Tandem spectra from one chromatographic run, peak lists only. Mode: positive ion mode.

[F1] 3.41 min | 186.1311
strong (>30%): 79.0212 93.0368 163.1148
medium (5-30%): 61.0109 75.0264 77.0059 81.0006 84.9601 95.0161 107.0524 145.1045 181.1255
weak (<5%): 62.9902 176.9391

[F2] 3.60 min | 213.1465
strong (>30%): 213.1459
medium (5-30%): 84.9599 88.0759
weak (<5%): 88.9412 98.8569 102.9701 161.1349 183.9824

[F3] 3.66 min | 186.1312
strong (>30%): 79.0213 93.0367 163.1151
medium (5-30%): 61.0109 75.0263 77.0056 84.9599 95.0159 107.0524 121.0680 145.1051 181.1259
weak (<5%): 62.9900 186.1309

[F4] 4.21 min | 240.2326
strong (>30%): 240.2323
medium (5-30%): 81.0700 84.9600 105.0429 109.1009 118.0066

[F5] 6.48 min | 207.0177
strong (>30%): 115.9641 133.9747
medium (5-30%): 156.9907 165.9910 184.0016
weak (<5%): 116.9719

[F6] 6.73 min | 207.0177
strong (>30%): 115.9641 133.9747
medium (5-30%): 156.9907 165.9910 184.0016
weak (<5%): 116.9719

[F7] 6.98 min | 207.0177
strong (>30%): 115.9641 133.9746
medium (5-30%): 156.9907 165.9911 184.0016
weak (<5%): 116.9719

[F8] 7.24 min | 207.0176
strong (>30%): 115.9641 133.9746
medium (5-30%): 156.9908 165.9909 184.0015
weak (<5%): 116.9719

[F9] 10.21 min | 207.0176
strong (>30%): 115.9641 133.9746
medium (5-30%): 156.9907 165.9910 184.0016
weak (<5%): 116.9719

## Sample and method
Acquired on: Q Exactive
Study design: Pilot metabolomics of people with rheumatoid arthritis on a diet intervention. Feces, blood plasma and blood serum were sampled before (day -14), at start (day 0) and after (day +14) the diet.
Run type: blank
Title: Pilot Data - Human Rheumatoid arthritis
